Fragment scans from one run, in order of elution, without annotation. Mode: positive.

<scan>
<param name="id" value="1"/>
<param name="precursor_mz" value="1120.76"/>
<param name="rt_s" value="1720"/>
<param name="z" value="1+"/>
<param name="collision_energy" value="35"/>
<moz>648.38 665.40 666.40 667.32 892.53 893.47 1043.87 1044.63 1045.53 1083.65 1084.67 1101.44 1102.46</moz>
<height>113 174 367 54 123 107 136 372 72 46 376 210 1000</height>
</scan>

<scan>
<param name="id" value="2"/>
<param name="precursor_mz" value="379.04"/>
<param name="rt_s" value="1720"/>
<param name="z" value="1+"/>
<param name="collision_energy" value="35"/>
<moz>310.03 311.01 311.98</moz>
<height>1000 134 291</height>
</scan>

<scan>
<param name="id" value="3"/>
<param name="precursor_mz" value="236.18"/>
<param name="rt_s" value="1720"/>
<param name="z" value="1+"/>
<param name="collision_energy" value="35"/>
<moz>86.04 87.10</moz>
<height>1000 53</height>
</scan>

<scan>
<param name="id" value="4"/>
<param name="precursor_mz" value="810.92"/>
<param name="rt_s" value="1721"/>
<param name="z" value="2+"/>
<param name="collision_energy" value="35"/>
<moz>665.83 666.53 680.06 681.05 722.39 723.06 727.71 736.62 737.62 788.16 788.97 793.30 794.14 994.55 1065.55 1066.57 1164.59 1165.60 1221.63 1222.66</moz>
<height>99 107 636 167 91 79 85 1000 202 188 48 64 40 44 109 54 198 98 101 70</height>
</scan>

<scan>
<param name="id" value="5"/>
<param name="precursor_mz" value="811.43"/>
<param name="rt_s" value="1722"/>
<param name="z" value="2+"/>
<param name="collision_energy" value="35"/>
<moz>666.15 680.06 681.11 722.37 723.08 728.14 736.66 737.57 788.18 789.22 793.61 994.54 1065.51 1066.62 1164.50 1165.48 1221.67 1222.73</moz>
<height>116 538 134 76 102 49 1000 190 169 46 66 49 81 47 171 140 85 41</height>
</scan>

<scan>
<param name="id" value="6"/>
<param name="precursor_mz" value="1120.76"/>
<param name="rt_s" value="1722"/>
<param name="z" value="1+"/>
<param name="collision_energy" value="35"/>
<moz>570.39 648.50 665.38 666.38 859.31 860.30 892.55 893.46 1043.23 1044.44 1045.50 1084.18 1084.83 1085.71 1088.74 1101.54 1102.50</moz>
<height>43 86 331 466 97 94 45 114 82 405 141 122 172 44 113 330 1000</height>
</scan>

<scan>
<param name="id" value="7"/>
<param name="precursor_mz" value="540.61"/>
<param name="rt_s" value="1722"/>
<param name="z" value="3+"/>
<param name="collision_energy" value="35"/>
<moz>491.49 497.91 509.88 525.77 680.04 736.42 737.10 737.95</moz>
<height>138 59 101 89 110 1000 554 55</height>
</scan>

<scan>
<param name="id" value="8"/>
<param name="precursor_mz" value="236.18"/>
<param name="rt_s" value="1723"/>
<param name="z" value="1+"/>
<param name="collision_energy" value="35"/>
<moz>86.06 87.14</moz>
<height>1000 59</height>
</scan>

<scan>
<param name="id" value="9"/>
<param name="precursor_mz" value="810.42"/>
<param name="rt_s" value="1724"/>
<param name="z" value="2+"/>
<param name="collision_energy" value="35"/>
<moz>665.90 666.60 680.13 681.10 722.40 723.10 727.85 736.65 737.61 788.16 788.96 793.65 1065.57 1066.53 1164.66 1165.53 1166.62 1221.63 1222.61</moz>
<height>109 107 614 115 74 102 78 1000 195 153 43 77 82 73 189 141 43 106 57</height>
</scan>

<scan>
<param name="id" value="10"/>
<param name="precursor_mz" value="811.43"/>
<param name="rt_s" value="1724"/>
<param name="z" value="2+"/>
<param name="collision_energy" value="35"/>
<moz>308.36 666.02 680.10 681.14 722.77 727.80 736.72 737.46 738.10 788.08 788.79 793.28 994.45 1065.53 1164.58 1165.56 1221.68 1222.65 1223.62</moz>
<height>45 164 735 121 187 70 1000 143 89 125 122 124 59 129 252 167 90 68 50</height>
</scan>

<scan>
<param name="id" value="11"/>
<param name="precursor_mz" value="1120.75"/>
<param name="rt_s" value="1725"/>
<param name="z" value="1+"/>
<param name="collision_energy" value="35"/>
<moz>570.36 647.29 648.41 665.12 666.35 811.58 892.66 893.45 989.77 1043.80 1044.64 1045.97 1069.05 1083.65 1084.69 1101.53 1102.47 1103.58</moz>
<height>80 54 65 233 416 43 79 46 46 76 260 41 47 45 125 164 1000 116</height>
</scan>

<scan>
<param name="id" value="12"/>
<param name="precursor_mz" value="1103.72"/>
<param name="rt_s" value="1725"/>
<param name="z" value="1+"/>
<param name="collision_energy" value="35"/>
<moz>339.36 485.33 486.34 487.36 504.53 536.48 607.38 608.37 632.42 647.38 648.41 665.34 666.43 667.47 745.40 834.37 859.41 875.42 891.74 892.48 893.40 1043.49 1044.51 1045.38 1083.62 1084.70 1085.65</moz>
<height>85 116 150 50 45 45 150 61 51 200 79 1000 427 61 64 53 48 46 46 180 57 319 230 84 210 202 65</height>
</scan>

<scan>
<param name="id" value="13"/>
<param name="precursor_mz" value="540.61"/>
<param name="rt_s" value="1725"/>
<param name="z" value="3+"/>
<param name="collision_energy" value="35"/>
<moz>491.40 509.74 525.73 736.61 737.48</moz>
<height>99 99 43 1000 260</height>
</scan>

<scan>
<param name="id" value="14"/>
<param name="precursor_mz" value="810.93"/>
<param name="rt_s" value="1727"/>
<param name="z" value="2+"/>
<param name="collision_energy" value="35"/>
<moz>666.10 667.02 680.14 681.12 722.76 727.77 736.64 737.57 788.16 788.96 793.35 994.53 1065.44 1066.50 1164.59 1165.60 1166.64 1221.63 1222.65</moz>
<height>215 41 642 133 163 73 1000 180 174 67 76 42 86 50 196 137 55 86 57</height>
</scan>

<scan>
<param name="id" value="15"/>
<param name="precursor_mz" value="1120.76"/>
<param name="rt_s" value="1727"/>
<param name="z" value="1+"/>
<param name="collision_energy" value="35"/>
<moz>570.80 647.39 648.47 665.26 666.33 667.31 835.69 892.50 893.33 894.81 1043.98 1044.71 1063.44 1083.96 1084.91 1101.65 1102.60 1103.83</moz>
<height>93 118 67 325 437 108 69 46 86 56 90 143 40 123 174 372 1000 64</height>
</scan>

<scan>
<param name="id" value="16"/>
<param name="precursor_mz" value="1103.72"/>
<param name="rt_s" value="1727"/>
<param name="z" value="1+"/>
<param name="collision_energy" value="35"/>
<moz>339.34 485.36 486.38 536.29 598.51 607.30 632.45 647.34 648.34 665.34 666.39 667.39 834.33 859.67 892.39 893.42 1043.43 1044.49 1045.52 1083.72 1084.74</moz>
<height>74 148 111 49 44 117 62 266 111 1000 398 100 42 52 196 70 362 261 98 238 160</height>
</scan>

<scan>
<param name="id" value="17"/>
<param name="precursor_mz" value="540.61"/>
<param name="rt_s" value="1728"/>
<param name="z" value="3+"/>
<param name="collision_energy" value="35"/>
<moz>491.15 491.91 497.88 509.73 525.77 680.00 736.63 737.46</moz>
<height>54 95 49 92 50 60 1000 201</height>
</scan>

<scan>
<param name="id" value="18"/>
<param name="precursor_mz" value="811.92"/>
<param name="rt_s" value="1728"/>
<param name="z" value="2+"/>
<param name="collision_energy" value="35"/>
<moz>666.13 680.13 681.11 722.37 723.10 727.95 736.65 737.61 788.16 789.01 792.89 793.71 994.42 1065.52 1066.48 1164.62 1165.58 1166.64 1221.62 1222.70</moz>
<height>177 603 125 80 127 80 1000 279 171 65 41 93 43 78 52 208 116 52 75 56</height>
</scan>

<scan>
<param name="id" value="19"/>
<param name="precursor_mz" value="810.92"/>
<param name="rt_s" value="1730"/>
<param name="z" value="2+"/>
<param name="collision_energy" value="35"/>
<moz>666.11 666.92 680.08 681.05 714.52 722.66 727.58 728.43 736.40 737.09 738.04 787.87 788.65 793.39 794.30 994.53 1065.60 1066.58 1164.54 1165.67 1166.62 1221.68 1222.72 1358.65</moz>
<height>243 50 1000 134 75 314 42 57 912 814 75 102 161 117 48 76 172 68 292 129 78 126 74 42</height>
</scan>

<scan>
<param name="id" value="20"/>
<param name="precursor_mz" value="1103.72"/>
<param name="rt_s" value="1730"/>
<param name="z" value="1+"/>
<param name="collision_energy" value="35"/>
<moz>339.29 391.44 485.29 486.23 504.48 536.39 598.39 607.35 632.42 647.36 648.45 665.30 666.36 667.47 834.32 891.50 892.42 893.39 1043.42 1044.56 1045.62 1083.62 1084.63</moz>
<height>64 47 171 139 56 68 48 144 46 228 102 1000 303 78 69 53 141 87 315 252 55 199 148</height>
</scan>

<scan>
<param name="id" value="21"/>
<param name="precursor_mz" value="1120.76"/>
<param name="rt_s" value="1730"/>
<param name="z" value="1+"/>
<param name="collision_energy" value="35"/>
<moz>570.72 665.32 666.28 667.41 802.18 860.63 892.49 893.42 1044.47 1045.40 1084.67 1101.29 1102.49</moz>
<height>65 184 388 40 62 41 49 110 305 68 134 138 1000</height>
</scan>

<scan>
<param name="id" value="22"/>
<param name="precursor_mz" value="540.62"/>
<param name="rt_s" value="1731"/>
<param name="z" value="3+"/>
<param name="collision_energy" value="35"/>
<moz>491.32 498.00 509.63 525.78 736.62 737.57</moz>
<height>66 60 73 47 1000 190</height>
</scan>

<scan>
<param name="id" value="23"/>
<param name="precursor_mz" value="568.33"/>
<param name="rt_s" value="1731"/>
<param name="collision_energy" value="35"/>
<moz>184.09 185.23 394.26 412.25 533.32 534.43 541.39 550.32</moz>
<height>1000 69 89 146 160 141 150 251</height>
</scan>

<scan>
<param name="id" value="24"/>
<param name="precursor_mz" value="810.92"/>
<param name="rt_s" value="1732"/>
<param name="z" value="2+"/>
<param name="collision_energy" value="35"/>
<moz>666.12 679.84 680.59 681.58 722.71 727.72 736.63 737.56 788.14 789.12 792.97 793.80 1065.56 1066.58 1164.60 1165.60 1166.65 1221.59 1222.66</moz>
<height>175 355 324 50 167 62 1000 181 158 47 43 57 82 49 177 97 41 101 65</height>
</scan>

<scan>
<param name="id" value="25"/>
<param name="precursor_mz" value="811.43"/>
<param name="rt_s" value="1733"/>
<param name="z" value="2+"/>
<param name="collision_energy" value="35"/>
<moz>666.15 679.84 680.58 722.72 728.59 736.66 737.58 788.19 793.02 994.57 1065.50 1066.46 1164.57 1165.56 1221.64 1222.67</moz>
<height>218 326 376 151 41 1000 223 190 44 59 92 40 200 142 86 51</height>
</scan>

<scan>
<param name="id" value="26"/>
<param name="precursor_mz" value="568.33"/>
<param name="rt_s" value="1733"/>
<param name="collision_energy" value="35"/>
<moz>184.07 185.14 374.93 394.28 412.17 413.11 533.34 534.34 541.39 549.41 550.30 551.29</moz>
<height>1000 52 42 87 228 49 85 159 205 52 199 61</height>
</scan>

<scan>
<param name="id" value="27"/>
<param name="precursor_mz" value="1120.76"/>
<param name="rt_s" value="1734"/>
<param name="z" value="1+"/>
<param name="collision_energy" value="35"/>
<moz>579.29 607.28 647.44 648.43 665.40 666.46 765.62 892.45 893.28 911.80 912.77 1007.60 1043.96 1044.65 1045.67 1083.94 1084.94 1093.75 1101.72 1102.66 1103.54</moz>
<height>47 62 44 169 784 853 41 162 213 45 44 79 191 395 142 231 355 44 502 1000 134</height>
</scan>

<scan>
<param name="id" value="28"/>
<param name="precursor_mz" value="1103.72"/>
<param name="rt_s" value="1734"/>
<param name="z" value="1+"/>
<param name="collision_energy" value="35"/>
<moz>339.32 485.34 486.40 504.31 607.29 608.28 632.31 647.37 648.38 665.36 666.38 667.41 834.37 859.53 892.43 893.56 970.54 1043.45 1044.59 1045.59 1083.64 1084.66 1085.70</moz>
<height>66 64 130 54 122 58 68 294 75 1000 362 62 74 48 160 57 43 374 197 68 218 87 45</height>
</scan>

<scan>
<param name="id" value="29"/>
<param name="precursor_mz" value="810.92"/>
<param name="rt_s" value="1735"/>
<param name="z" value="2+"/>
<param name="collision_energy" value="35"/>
<moz>666.07 679.86 680.49 681.48 722.58 723.23 727.69 736.62 737.59 788.21 793.23 994.52 1065.65 1066.55 1164.60 1165.61 1166.65 1221.60 1222.78</moz>
<height>218 356 307 63 81 98 67 1000 161 116 44 60 94 44 212 107 46 112 55</height>
</scan>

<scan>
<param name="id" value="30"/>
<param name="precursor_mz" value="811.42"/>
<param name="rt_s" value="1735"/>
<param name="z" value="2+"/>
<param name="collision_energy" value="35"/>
<moz>665.88 666.64 680.07 681.03 722.37 723.09 728.22 736.69 737.56 787.93 788.69 793.63 994.46 1065.48 1066.60 1164.59 1165.54 1221.66 1222.57</moz>
<height>86 110 541 110 91 92 46 1000 188 119 105 62 51 68 51 162 144 95 55</height>
</scan>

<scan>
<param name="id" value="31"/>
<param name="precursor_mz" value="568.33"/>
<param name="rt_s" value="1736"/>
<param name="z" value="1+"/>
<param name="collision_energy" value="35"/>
<moz>184.17 394.21 412.31 468.21 506.00 532.83 533.45 534.37 541.39 550.25 551.56</moz>
<height>1000 80 228 46 54 41 126 143 145 206 86</height>
</scan>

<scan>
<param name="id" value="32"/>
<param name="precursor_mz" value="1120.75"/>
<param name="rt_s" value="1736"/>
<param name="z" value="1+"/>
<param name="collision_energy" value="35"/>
<moz>486.34 608.54 647.44 665.34 666.35 667.37 810.72 835.59 892.65 893.64 1044.37 1045.06 1084.78 1094.15 1101.73 1102.50</moz>
<height>71 42 40 376 575 53 50 52 113 160 347 151 415 53 280 1000</height>
</scan>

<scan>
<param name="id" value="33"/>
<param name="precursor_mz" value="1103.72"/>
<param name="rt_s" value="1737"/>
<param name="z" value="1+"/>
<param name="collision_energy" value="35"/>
<moz>339.26 391.23 485.37 486.25 607.35 632.35 647.35 648.46 665.35 666.39 667.31 745.48 834.24 859.62 891.60 892.37 893.39 1043.49 1044.57 1045.59 1083.63 1084.70</moz>
<height>56 41 144 139 171 41 175 80 1000 376 91 41 68 67 81 116 69 320 193 64 247 142</height>
</scan>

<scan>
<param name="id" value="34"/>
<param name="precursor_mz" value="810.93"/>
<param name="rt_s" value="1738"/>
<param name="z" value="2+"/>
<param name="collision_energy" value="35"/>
<moz>665.90 666.68 679.82 680.59 722.76 727.74 736.61 737.59 788.14 793.69 994.60 1065.56 1066.56 1164.57 1165.55 1166.67 1221.62 1222.61</moz>
<height>109 83 351 380 149 70 1000 184 118 93 40 104 55 186 130 41 107 69</height>
</scan>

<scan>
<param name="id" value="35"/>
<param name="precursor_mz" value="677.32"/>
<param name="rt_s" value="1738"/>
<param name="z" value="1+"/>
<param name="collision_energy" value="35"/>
<moz>213.26 238.92 271.29 273.39 281.08 291.15 299.36 305.14 365.09 389.28 395.22 407.38 409.29 417.44 435.20 436.30 444.20 453.17 457.26 467.32 484.59 485.22 486.17 503.19 515.51 609.37 627.25 628.18 641.21 645.30 659.01</moz>
<height>73 78 99 77 56 106 75 44 47 66 70 100 66 217 666 40 45 751 121 946 210 673 83 104 51 87 957 99 59 1000 684</height>
</scan>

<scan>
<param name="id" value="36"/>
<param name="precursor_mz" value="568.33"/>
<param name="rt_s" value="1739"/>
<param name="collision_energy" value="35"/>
<moz>184.10 185.17 210.24 341.31 357.16 412.27 438.42 462.41 506.02 533.06 534.41 541.46 550.32 551.43 559.07</moz>
<height>1000 44 44 48 44 128 74 44 71 104 133 233 341 126 47</height>
</scan>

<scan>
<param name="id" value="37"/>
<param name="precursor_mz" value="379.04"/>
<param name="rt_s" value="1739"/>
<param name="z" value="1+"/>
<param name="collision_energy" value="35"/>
<moz>310.01 311.06 312.01</moz>
<height>1000 134 286</height>
</scan>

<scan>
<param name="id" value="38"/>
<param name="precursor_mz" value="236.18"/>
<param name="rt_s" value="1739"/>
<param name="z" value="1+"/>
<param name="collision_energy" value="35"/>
<moz>86.05 87.01</moz>
<height>1000 70</height>
</scan>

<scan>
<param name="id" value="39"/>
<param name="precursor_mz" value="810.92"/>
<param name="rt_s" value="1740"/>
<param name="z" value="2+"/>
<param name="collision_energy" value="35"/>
<moz>666.12 667.07 680.09 681.09 722.65 728.06 736.64 737.67 787.86 788.64 793.66 994.44 1065.57 1066.72 1164.59 1165.56 1221.63 1222.58</moz>
<height>219 42 610 139 134 60 1000 258 83 98 89 51 78 40 184 134 88 65</height>
</scan>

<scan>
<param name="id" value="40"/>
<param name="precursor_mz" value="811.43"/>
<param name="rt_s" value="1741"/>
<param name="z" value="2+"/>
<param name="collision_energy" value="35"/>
<moz>666.17 680.05 681.10 722.68 723.64 727.79 736.64 737.59 787.94 788.55 793.63 1065.49 1066.54 1164.63 1165.62 1221.57 1222.64</moz>
<height>137 540 168 164 43 58 1000 188 68 135 84 73 45 186 93 90 52</height>
</scan>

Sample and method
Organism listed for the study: Solanum melongena
Mass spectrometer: LTQ-FT (Thermo Fisher Scientific)
This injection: organism: Solanum melongena; tissue: flesh of fruit; cultivar: Senryounigou
Study: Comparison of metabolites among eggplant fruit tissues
